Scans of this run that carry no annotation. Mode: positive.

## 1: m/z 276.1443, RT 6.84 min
idx,m/z (Th),RA
1,87.0443,241
2,155.0705,999
3,167.0706,40
4,173.0812,203
5,199.0964,54
6,227.0923,34
7,241.1073,120
8,259.1177,536
9,261.1669,33
10,276.1444,124

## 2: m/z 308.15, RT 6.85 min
idx,m/z (Th),RA
1,121.0285,999
2,121.0648,100
3,123.0442,200
4,135.0806,312
5,161.0962,34
6,171.0806,92
7,183.0655,105
8,185.0963,38
9,189.0913,87
10,197.0811,235
11,203.1067,41
12,213.0913,202
13,215.1070,58
14,217.0863,414
15,231.1019,368
16,241.0861,99
17,245.1175,494
18,259.0966,385
19,291.1227,554

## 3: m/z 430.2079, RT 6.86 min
idx,m/z (Th),RA
1,215.1079,390
2,229.1228,423
3,233.1176,358
4,257.1174,473
5,261.1126,451
6,275.1284,521
7,285.1127,455
8,289.1429,393
9,303.1222,724
10,317.1385,712
11,321.1338,429
12,331.1176,492
13,335.1492,761
14,345.1330,426
15,349.1290,481
16,349.1600,367
17,353.1623,423
18,363.1443,999
19,377.1582,452
20,381.1093,363
21,381.1570,854
22,395.1719,736

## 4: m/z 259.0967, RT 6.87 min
idx,m/z (Th),RA
1,79.0546,67
2,93.0699,122
3,107.0857,66
4,121.0286,999
5,121.0651,112
6,121.1014,72
7,123.0808,96
8,125.0599,70
9,139.0757,97
10,157.1018,76
11,167.0708,247
12,171.1167,88
13,185.1331,81
14,195.0657,81
15,199.0963,121
16,199.1128,90
17,199.1489,67
18,213.0920,74
19,213.1280,88
20,227.0916,111
21,241.0862,70
22,259.0944,177

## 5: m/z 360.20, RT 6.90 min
idx,m/z (Th),RA
1,205.0862,110
2,233.0816,95
3,233.1172,123
4,236.1080,93
5,237.1115,113
6,239.1301,83
7,247.1334,80
8,251.0916,107
9,252.1342,474
10,253.1376,207
11,265.1086,110
12,265.1421,79
13,267.1544,108
14,279.0866,80
15,293.1019,88
16,293.1384,129
17,296.1514,999
18,311.1127,175
19,311.1494,141
20,325.1649,87
21,328.1787,205
22,343.1772,106

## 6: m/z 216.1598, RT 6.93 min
idx,m/z (Th),RA
1,86.0966,749
2,128.1071,669
3,170.1178,999
4,174.1491,103
5,216.1598,40

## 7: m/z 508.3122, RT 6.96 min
idx,m/z (Th),RA
1,83.0494,44
2,87.0442,104
3,89.0599,573
4,91.0543,81
5,93.0699,197
6,95.0492,79
7,109.0648,47
8,121.0650,999
9,123.0806,45
10,133.0862,471
11,147.0807,106
12,149.0963,80
13,155.0706,48
14,165.0913,508
15,177.1128,106
16,191.1067,47
17,203.1072,46
18,209.1169,222
19,447.3460,46
20,473.1710,69
21,473.2263,53
22,491.2850,100

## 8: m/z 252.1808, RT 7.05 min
idx,m/z (Th),RA
1,87.0443,32
2,103.0755,84
3,117.0548,999
4,179.0916,122
5,192.1015,50
6,220.0973,93
7,235.1543,109

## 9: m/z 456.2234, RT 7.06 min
idx,m/z (Th),RA
1,131.0706,650
2,185.0960,432
3,241.1226,469
4,255.1375,397
5,283.1342,568
6,311.1286,579
7,315.1238,630
8,315.1601,438
9,329.1390,655
10,343.1556,750
11,347.1509,538
12,357.1353,418
13,361.1284,454
14,361.1667,952
15,375.1820,400
16,379.1794,478
17,389.1618,984
18,403.1710,492
19,407.1324,411
20,407.1754,999
21,421.1890,935
22,439.2009,672

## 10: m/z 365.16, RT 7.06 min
idx,m/z (Th),RA
1,119.0859,238
2,157.1016,215
3,171.1174,241
4,173.0966,257
5,199.1124,232
6,217.1216,216
7,227.1074,280
8,227.1432,225
9,241.1221,301
10,245.1171,282
11,259.1330,239
12,269.1198,229
13,273.1122,257
14,273.1477,242
15,287.1281,396
16,305.1395,263
17,315.1230,247
18,329.1758,219
19,333.1339,289
20,347.1488,243
21,347.1859,379
22,365.1581,999

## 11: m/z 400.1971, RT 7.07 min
idx,m/z (Th),RA
1,217.1223,300
2,227.1081,417
3,231.1017,288
4,245.1180,412
5,255.1017,281
6,259.1332,393
7,263.1279,290
8,273.1125,555
9,277.1434,314
10,287.1279,444
11,291.1232,494
12,301.1073,365
13,305.1382,772
14,319.1544,359
15,323.1494,375
16,333.1334,704
17,337.1650,338
18,347.1485,340
19,351.1447,999
20,365.1596,757
21,365.1977,320
22,383.1712,462

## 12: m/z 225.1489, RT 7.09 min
idx,m/z (Th),RA
1,85.0649,99
2,93.0701,91
3,95.0857,115
4,105.0700,124
5,107.0857,192
6,109.1014,999
7,113.0599,78
8,119.0857,160
9,121.1013,228
10,123.0806,136
11,137.0963,123
12,147.0807,103
13,147.1171,279
14,149.0964,346
15,151.0756,108
16,161.1329,114
17,165.0914,319
18,165.1275,181
19,189.1276,178
20,193.0863,86
21,207.1383,309
22,225.1491,390

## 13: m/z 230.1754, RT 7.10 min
idx,m/z (Th),RA
1,85.0650,43
2,88.1123,171
3,111.0442,69
4,170.1542,810
5,198.1491,999
6,230.1744,38

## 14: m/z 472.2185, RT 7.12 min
idx,m/z (Th),RA
1,109.0650,369
2,257.1182,448
3,271.1331,482
4,285.1121,414
5,299.1278,666
6,303.1223,486
7,317.1386,630
8,327.1223,505
9,331.1540,496
10,335.1490,360
11,345.1339,590
12,359.1492,468
13,363.1454,506
14,373.1268,420
15,377.1613,999
16,387.1442,358
17,391.1760,353
18,405.1506,882
19,419.1660,537
20,423.1699,706
21,437.1807,724
22,447.3493,428

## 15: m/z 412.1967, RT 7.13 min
idx,m/z (Th),RA
1,101.0599,999
2,229.1227,101
3,243.1026,87
4,257.1182,95
5,271.1334,108
6,275.1284,90
7,285.1125,120
8,289.1438,100
9,299.1281,98
10,299.1649,110
11,303.1227,121
12,317.1388,222
13,331.1547,137
14,335.1497,157
15,345.1337,186
16,345.1711,106
17,349.1648,122
18,363.1443,228
19,363.1820,102
20,377.1596,265
21,377.1980,146
22,395.1702,248

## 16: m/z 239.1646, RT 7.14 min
idx,m/z (Th),RA
1,95.0855,62
2,97.0649,57
3,101.0598,45
4,105.0337,999
5,105.0701,50
6,109.1014,43
7,113.0599,55
8,119.0856,79
9,121.1014,99
10,123.0806,305
11,125.0598,47
12,133.1012,66
13,137.0964,71
14,155.1071,56
15,161.0961,55
16,163.0756,930
17,179.0706,50
18,179.1069,82
19,193.1589,205
20,207.1019,77
21,221.1539,190
22,239.1641,142

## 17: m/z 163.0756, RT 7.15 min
idx,m/z (Th),RA
1,79.0545,36
2,105.0337,999
3,107.0857,44
4,117.0700,170
5,133.0286,231
6,135.0442,184
7,135.0806,48
8,145.0650,246
9,163.0755,531

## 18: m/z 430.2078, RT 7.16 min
idx,m/z (Th),RA
1,215.1068,351
2,229.1228,373
3,243.1016,398
4,257.1178,470
5,261.1127,408
6,275.1289,450
7,285.1128,510
8,289.1081,430
9,303.1229,760
10,307.1545,351
11,317.1388,659
12,321.1338,594
13,331.1178,476
14,335.1498,855
15,345.1340,375
16,349.1291,390
17,349.1611,362
18,353.1607,423
19,363.1442,999
20,367.1762,416
21,381.1555,989
22,395.1699,706

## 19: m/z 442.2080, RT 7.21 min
idx,m/z (Th),RA
1,99.0441,729
2,115.0755,358
3,117.0912,999
4,131.0706,597
5,175.1334,413
6,269.1176,415
7,273.1128,361
8,287.1282,505
9,297.1118,379
10,301.1436,452
11,305.1391,348
12,315.1231,571
13,329.1385,424
14,333.1337,424
15,347.1494,783
16,351.1439,384
17,361.1277,358
18,365.1603,375
19,375.1414,704
20,379.1760,456
21,393.1536,934
22,407.1649,794

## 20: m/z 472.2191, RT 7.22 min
idx,m/z (Th),RA
1,189.0922,388
2,243.1036,385
3,271.1343,383
4,285.1136,648
5,299.1287,446
6,317.1404,526
7,327.1233,494
8,331.1182,424
9,331.1556,419
10,345.1346,756
11,359.1507,653
12,377.1607,795
13,387.1366,467
14,387.1821,382
15,391.1389,403
16,391.1800,497
17,395.1721,393
18,405.1521,914
19,423.1689,999
20,437.1780,926
21,447.3479,411
22,455.1919,395

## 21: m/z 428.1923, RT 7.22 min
idx,m/z (Th),RA
1,231.1022,386
2,255.1374,435
3,273.1133,624
4,273.1494,387
5,301.1082,418
6,301.1441,507
7,315.1601,641
8,319.1186,566
9,333.1343,603
10,333.1712,487
11,343.1556,664
12,347.1499,451
13,351.1450,593
14,361.1297,475
15,361.1651,679
16,375.1805,561
17,379.1342,950
18,379.1818,687
19,393.1451,521
20,393.1963,999
21,411.1602,459
22,411.2137,428

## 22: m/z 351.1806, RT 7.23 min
idx,m/z (Th),RA
1,101.0598,161
2,135.0806,137
3,145.1013,156
4,171.1166,167
5,173.0967,148
6,175.1120,138
7,199.1113,150
8,213.1280,169
9,231.1018,154
10,241.1236,147
11,245.1173,148
12,255.1383,177
13,273.1154,167
14,273.1471,206
15,287.1618,144
16,291.1232,159
17,301.1440,155
18,305.1712,138
19,315.1599,158
20,319.1166,164
21,333.1697,273
22,351.1796,999

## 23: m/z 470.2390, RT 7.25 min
idx,m/z (Th),RA
1,269.1177,480
2,297.1124,427
3,315.1224,485
4,325.1432,454
5,329.1379,434
6,343.1233,509
7,343.1515,537
8,357.1326,410
9,357.1699,507
10,361.1239,435
11,361.1654,445
12,375.1407,498
13,375.1839,498
14,385.1648,569
15,393.1528,442
16,403.1284,557
17,403.1825,580
18,417.1924,433
19,421.1425,999
20,435.1525,545
21,447.3487,473
22,453.1636,477

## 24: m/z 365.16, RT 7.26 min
idx,m/z (Th),RA
1,107.0855,213
2,157.1014,246
3,185.0968,212
4,189.0916,209
5,199.1121,294
6,213.1269,259
7,217.1225,232
8,227.1069,265
9,241.1220,235
10,245.1169,237
11,259.1341,219
12,269.1534,225
13,273.1115,238
14,287.1281,344
15,287.1639,287
16,305.1387,215
17,315.1593,228
18,329.1754,223
19,333.1349,262
20,347.1483,235
21,347.1861,306
22,365.1583,999

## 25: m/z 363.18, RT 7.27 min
idx,m/z (Th),RA
1,81.0701,233
2,107.0857,225
3,135.0803,340
4,171.1162,242
5,173.0964,238
6,183.1158,225
7,211.1131,257
8,225.1288,217
9,229.1232,262
10,243.1379,268
11,257.1165,218
12,271.1344,237
13,271.1708,236
14,285.1136,260
15,285.1495,365
16,299.1648,405
17,303.1602,257
18,313.1440,253
19,317.1768,359
20,331.1557,282
21,345.1716,498
22,363.1808,999

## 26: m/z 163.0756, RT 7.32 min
idx,m/z (Th),RA
1,105.0336,999
2,163.0756,311

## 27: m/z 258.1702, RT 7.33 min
idx,m/z (Th),RA
1,111.0805,225
2,139.0755,712
3,151.1483,63
4,195.1382,999
5,223.1332,294
6,241.1436,526

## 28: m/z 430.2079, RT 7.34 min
idx,m/z (Th),RA
1,215.1073,425
2,257.1177,590
3,261.1128,463
4,275.1282,704
5,285.1124,582
6,289.1431,482
7,303.1226,999
8,303.1595,479
9,317.1385,830
10,317.1758,420
11,321.1341,651
12,331.1173,567
13,335.1492,934
14,345.1327,506
15,345.1709,638
16,349.1289,584
17,353.1609,567
18,363.1440,992
19,367.1752,460
20,377.1991,498
21,381.1544,969
22,395.1687,891

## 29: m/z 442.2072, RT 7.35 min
idx,m/z (Th),RA
1,255.1018,402
2,255.1383,375
3,269.1212,409
4,269.1517,412
5,273.1122,455
6,287.1277,417
7,301.1435,467
8,315.1224,622
9,329.1387,511
10,329.1751,441
11,333.1333,613
12,347.1493,811
13,361.1269,405
14,361.1650,500
15,365.1600,485
16,375.1410,813
17,375.1863,533
18,389.2004,392
19,393.1532,999
20,407.1623,515
21,407.2177,475
22,425.1775,495

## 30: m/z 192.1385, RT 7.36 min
idx,m/z (Th),RA
1,91.0542,25
2,100.0758,150
3,119.0493,697
4,192.1384,999

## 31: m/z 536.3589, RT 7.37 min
idx,m/z (Th),RA
1,91.0543,17
2,93.0701,38
3,109.0653,28
4,110.0966,489
5,430.3326,50
6,448.3426,123
7,500.3381,36
8,501.2124,17
9,518.3493,138
10,536.3594,999

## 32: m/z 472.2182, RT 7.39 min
idx,m/z (Th),RA
1,89.0598,395
2,109.0648,368
3,167.0705,338
4,271.1330,339
5,285.1125,575
6,299.1277,445
7,303.1234,387
8,313.1071,360
9,317.1387,571
10,327.1234,363
11,327.1578,411
12,331.1544,340
13,345.1335,709
14,359.1496,439
15,363.1422,571
16,373.1245,429
17,377.1598,920
18,391.1353,532
19,395.1709,372
20,405.1510,662
21,423.1645,999
22,437.1788,700

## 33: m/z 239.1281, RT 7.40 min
idx,m/z (Th),RA
1,83.0858,89
2,105.0336,999
3,105.0697,87
4,107.0857,109
5,109.1014,104
6,119.0857,119
7,121.0649,88
8,123.0805,111
9,133.1014,132
10,137.0963,161
11,147.0806,103
12,151.0757,104
13,161.0964,178
14,163.0756,911
15,165.0914,250
16,179.0707,193
17,179.1068,412
18,181.0865,82
19,193.1225,91
20,207.1017,189
21,221.1526,97
22,239.1265,191

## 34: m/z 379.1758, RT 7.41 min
idx,m/z (Th),RA
1,121.0648,172
2,157.1019,245
3,171.1171,204
4,185.0962,178
5,199.1121,232
6,213.1278,199
7,227.1074,235
8,241.1227,276
9,255.1007,172
10,255.1364,197
11,269.1197,194
12,269.1521,183
13,273.1487,271
14,283.1331,203
15,287.1281,221
16,301.1433,331
17,315.1262,179
18,319.1539,251
19,329.1379,227
20,347.1518,362
21,361.1647,299
22,379.1749,999

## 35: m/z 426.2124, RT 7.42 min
idx,m/z (Th),RA
1,95.0856,268
2,99.0442,955
3,213.1274,258
4,243.1391,288
5,253.1236,357
6,271.1332,501
7,281.1177,256
8,285.1487,535
9,299.1277,425
10,303.1588,365
11,313.1435,516
12,317.1384,450
13,331.1540,848
14,345.1704,334
15,349.1651,355
16,359.1492,739
17,363.1810,421
18,373.1639,345
19,377.1599,999
20,391.1752,881
21,409.1876,923
22,426.2176,711

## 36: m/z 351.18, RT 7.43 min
idx,m/z (Th),RA
1,135.0806,382
2,157.1011,412
3,159.0807,845
4,171.1167,404
5,185.1327,387
6,189.0913,442
7,199.1124,460
8,201.0909,414
9,203.1075,389
10,213.0919,463
11,213.1280,445
12,231.1016,551
13,245.1173,598
14,259.1336,496
15,273.1126,393
16,273.1486,635
17,287.1648,513
18,301.1437,408
19,315.1598,488
20,333.1697,754
21,333.2065,486
22,351.1798,999

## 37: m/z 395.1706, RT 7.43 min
idx,m/z (Th),RA
1,119.0860,214
2,157.1014,202
3,159.1176,180
4,161.0963,208
5,187.1117,193
6,199.1128,186
7,201.0915,193
8,203.1069,181
9,215.1071,219
10,229.1230,256
11,243.1016,210
12,257.1181,263
13,285.1486,188
14,289.1442,192
15,299.1284,237
16,299.1637,258
17,303.1237,198
18,317.1387,262
19,345.1346,213
20,363.1461,213
21,377.1553,212
22,395.1682,999

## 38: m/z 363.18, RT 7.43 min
idx,m/z (Th),RA
1,107.0857,281
2,119.0858,262
3,145.1012,279
4,159.1169,241
5,169.1014,246
6,183.1170,227
7,197.1327,225
8,225.1279,284
9,239.1439,242
10,243.1377,234
11,257.1166,224
12,257.1539,302
13,271.1342,298
14,271.1680,247
15,285.1493,466
16,299.1641,359
17,303.1592,385
18,317.1751,320
19,327.1597,258
20,331.1565,324
21,345.1703,547
22,363.1800,999

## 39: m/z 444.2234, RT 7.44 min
idx,m/z (Th),RA
1,109.0652,412
2,229.1216,424
3,243.1384,397
4,257.1180,517
5,271.1346,573
6,285.1133,398
7,289.1082,517
8,289.1444,561
9,299.1289,531
10,303.1241,396
11,317.1397,748
12,331.1554,518
13,335.1499,581
14,345.1349,443
15,349.1661,723
16,359.1462,411
17,367.1788,506
18,377.1197,413
19,377.1615,999
20,395.1338,530
21,395.1758,691
22,409.1900,773

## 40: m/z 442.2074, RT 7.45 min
idx,m/z (Th),RA
1,215.1079,439
2,227.1078,462
3,241.1225,433
4,245.1172,500
5,269.1174,490
6,273.1122,443
7,287.1281,699
8,301.1431,503
9,315.1226,734
10,329.1383,598
11,329.1755,596
12,333.1332,571
13,347.1487,875
14,347.1866,467
15,361.1656,565
16,365.1602,537
17,375.1425,875
18,375.1875,495
19,379.1754,588
20,393.1521,999
21,407.1643,877
22,407.2090,555

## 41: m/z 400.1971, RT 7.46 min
idx,m/z (Th),RA
1,203.1069,307
2,231.1017,307
3,245.1180,428
4,259.1325,320
5,262.1066,330
6,273.1125,429
7,291.1226,475
8,294.1340,651
9,305.1386,679
10,308.1490,403
11,319.1173,295
12,319.1542,342
13,323.1494,308
14,333.1332,588
15,333.1700,331
16,336.1450,999
17,337.1648,375
18,347.1489,343
19,351.1442,868
20,365.1595,833
21,368.1718,350
22,383.1703,707

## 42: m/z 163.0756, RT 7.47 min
idx,m/z (Th),RA
1,105.0337,999
2,163.0756,330

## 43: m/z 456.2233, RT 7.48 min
idx,m/z (Th),RA
1,203.1064,496
2,269.1173,471
3,283.1327,549
4,287.1291,435
5,301.1436,595
6,311.1277,463
7,315.1230,501
8,315.1591,552
9,329.1388,777
10,343.1544,536
11,347.1125,536
12,347.1460,590
13,361.1651,963
14,379.1384,458
15,379.1759,452
16,389.1597,841
17,403.1743,431
18,407.1313,483
19,407.1764,999
20,421.1855,950
21,439.2018,501
22,447.3475,438

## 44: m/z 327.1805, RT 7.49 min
idx,m/z (Th),RA
1,97.0649,290
2,167.1070,40
3,175.0755,52
4,189.0912,37
5,193.0862,86
6,207.1019,106
7,235.0965,87
8,253.1067,81
9,263.1644,999
10,281.1751,39
11,291.1592,304
12,309.1697,398
13,327.1803,225

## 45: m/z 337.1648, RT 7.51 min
idx,m/z (Th),RA
1,119.0855,305
2,131.0858,300
3,157.1015,301
4,171.1169,303
5,199.1120,370
6,203.1064,367
7,213.1267,302
8,217.1232,352
9,227.1078,284
10,231.1026,292
11,231.1383,407
12,241.1224,332
13,245.1549,329
14,259.1327,566
15,273.1487,309
16,277.1408,309
17,287.1278,370
18,291.1590,366
19,301.2273,352
20,305.1383,369
21,319.1539,509
22,337.1634,999

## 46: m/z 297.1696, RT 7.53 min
idx,m/z (Th),RA
1,83.0494,319
2,119.0858,383
3,133.1014,519
4,141.0547,409
5,149.0964,333
6,159.0807,357
7,161.1326,561
8,165.0912,427
9,173.1325,424
10,175.1484,306
11,177.0912,695
12,191.1071,326
13,201.1274,449
14,205.0863,944
15,219.1026,336
16,219.1382,660
17,237.1120,999
18,247.1330,408
19,265.1074,345
20,267.1594,443
21,279.1584,598
22,297.1696,593

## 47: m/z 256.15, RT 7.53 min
idx,m/z (Th),RA
1,105.0336,410
2,117.0911,91
3,163.0756,999
4,239.1281,77

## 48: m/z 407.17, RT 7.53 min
idx,m/z (Th),RA
1,119.0858,124
2,133.1015,128
3,149.0963,130
4,157.1016,119
5,171.1174,117
6,185.1329,118
7,227.1074,132
8,241.1223,159
9,243.1023,116
10,255.1021,111
11,269.1172,189
12,283.1330,151
13,297.1119,115
14,297.1489,133
15,301.1443,115
16,311.1634,111
17,329.1390,170
18,347.1477,171
19,357.1327,154
20,375.1387,153
21,389.1972,124
22,407.1679,999

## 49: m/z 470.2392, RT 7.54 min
idx,m/z (Th),RA
1,99.0443,999
2,173.0965,354
3,297.1489,481
4,315.1228,394
5,325.1433,455
6,329.1389,367
7,343.1555,444
8,357.1705,633
9,361.1278,407
10,371.1509,426
11,375.1396,527
12,375.1829,472
13,385.1653,422
14,389.1600,353
15,403.1364,362
16,403.1796,727
17,417.1917,444
18,421.1458,484
19,421.1861,592
20,435.1601,376
21,435.2091,442
22,447.3495,359

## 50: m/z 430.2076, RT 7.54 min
idx,m/z (Th),RA
1,215.1076,454
2,229.1223,509
3,233.1169,399
4,243.1018,487
5,261.1133,512
6,271.0978,486
7,275.1290,573
8,285.1135,455
9,289.1133,429
10,289.1443,426
11,293.1390,429
12,303.1240,679
13,317.1396,420
14,321.1345,700
15,331.1186,460
16,335.1499,639
17,349.1298,426
18,353.1603,451
19,363.1449,769
20,363.1824,405
21,381.1545,999
22,395.1678,608

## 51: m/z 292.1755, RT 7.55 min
idx,m/z (Th),RA
1,81.0702,169
2,99.0806,739
3,103.0391,214
4,109.0650,184
5,117.0548,999
6,135.0654,464
7,141.0912,971

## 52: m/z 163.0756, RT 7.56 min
idx,m/z (Th),RA
1,105.0336,999
2,133.0285,45
3,135.0441,36
4,145.1011,33
5,163.0756,344

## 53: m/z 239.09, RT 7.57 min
idx,m/z (Th),RA
1,105.0335,999
2,117.0546,396
3,149.0598,823
4,163.0755,65

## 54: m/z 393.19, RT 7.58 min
idx,m/z (Th),RA
1,93.0704,231
2,107.0859,228
3,119.0859,263
4,135.0812,239
5,209.1324,263
6,213.1276,326
7,215.1077,238
8,227.1445,235
9,241.1235,283
10,255.1032,237
11,255.1391,430
12,269.1549,280
13,283.1357,253
14,297.1494,355
15,301.1450,252
16,315.1602,506
17,333.1718,274
18,343.1567,324
19,357.1709,237
20,361.1667,366
21,375.1819,231
22,393.1923,999

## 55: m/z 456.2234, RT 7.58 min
idx,m/z (Th),RA
1,89.0600,543
2,149.0239,716
3,180.0292,731
4,185.0813,618
5,235.0966,968
6,265.1052,724
7,283.1327,508
8,301.1433,650
9,311.1276,552
10,315.1230,566
11,315.1591,423
12,329.1386,639
13,343.1543,630
14,347.1496,569
15,361.1669,634
16,374.1237,928
17,375.1391,542
18,379.1755,422
19,389.1604,913
20,407.1747,999
21,421.1831,832
22,439.1970,480

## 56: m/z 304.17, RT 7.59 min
idx,m/z (Th),RA
1,175.0157,999
2,231.0785,861
3,287.1407,122

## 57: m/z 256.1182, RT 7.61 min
idx,m/z (Th),RA
1,105.0336,592
2,117.0546,603
3,149.0598,999
4,239.0915,41

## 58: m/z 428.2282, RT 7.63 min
idx,m/z (Th),RA
1,231.1027,455
2,245.1174,427
3,255.1382,460
4,273.1123,504
5,283.1325,475
6,287.1278,368
7,301.1069,415
8,301.1437,589
9,315.1592,673
10,319.1183,470
11,333.1330,593
12,333.1704,680
13,343.1547,519
14,347.1489,424
15,347.1819,453
16,361.1651,999
17,375.1808,490
18,379.1331,590
19,379.1802,828
20,393.1451,538
21,393.1964,822
22,411.1574,407

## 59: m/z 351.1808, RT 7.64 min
idx,m/z (Th),RA
1,95.0858,323
2,133.1014,353
3,157.1017,326
4,171.1170,376
5,173.0961,318
6,185.1325,412
7,213.0913,328
8,213.1275,352
9,217.1221,318
10,227.1435,319
11,231.1017,368
12,231.1384,369
13,245.1177,411
14,245.1530,392
15,255.1384,403
16,273.1487,587
17,287.1645,356
18,301.1439,439
19,315.1590,358
20,319.1549,426
21,333.1700,567
22,351.1800,999

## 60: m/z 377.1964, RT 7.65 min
idx,m/z (Th),RA
1,95.0496,314
2,133.1011,361
3,135.0800,375
4,169.1022,352
5,171.1181,334
6,225.1285,384
7,239.1430,373
8,243.1391,330
9,253.1229,391
10,257.1553,330
11,271.1339,372
12,271.1712,333
13,281.1544,402
14,285.1508,498
15,299.1292,419
16,299.1651,473
17,317.1401,448
18,317.1771,333
19,331.1920,330
20,345.2036,394
21,359.1868,535
22,377.1975,999

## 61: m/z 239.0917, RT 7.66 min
idx,m/z (Th),RA
1,105.0336,999
2,117.0547,390
3,149.0599,826
4,161.0963,32
5,163.0756,123
6,179.1068,47
7,207.1017,36

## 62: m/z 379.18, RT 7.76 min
idx,m/z (Th),RA
1,107.0855,236
2,119.0857,222
3,135.0805,234
4,157.1015,269
5,171.1167,224
6,173.0967,244
7,199.1124,291
8,213.0914,225
9,215.1068,256
10,241.1219,268
11,255.1388,300
12,259.1342,248
13,269.1177,228
14,273.1481,278
15,283.1337,266
16,287.1277,263
17,301.1435,411
18,319.1541,248
19,329.1381,350
20,347.1497,335
21,361.1625,348
22,379.1747,999

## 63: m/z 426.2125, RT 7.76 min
idx,m/z (Th),RA
1,93.0701,469
2,95.0858,659
3,107.0858,597
4,109.1014,589
5,117.0547,544
6,119.0858,427
7,121.1011,558
8,137.0963,829
9,271.1327,442
10,299.1280,540
11,313.1436,653
12,317.1389,473
13,331.1550,894
14,348.2905,531
15,349.1632,491
16,359.1488,746
17,363.1810,470
18,366.3009,515
19,377.1609,754
20,391.1736,999
21,408.3124,480
22,409.1854,834

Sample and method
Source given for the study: environmental samples
Mass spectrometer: Q Exactive
Run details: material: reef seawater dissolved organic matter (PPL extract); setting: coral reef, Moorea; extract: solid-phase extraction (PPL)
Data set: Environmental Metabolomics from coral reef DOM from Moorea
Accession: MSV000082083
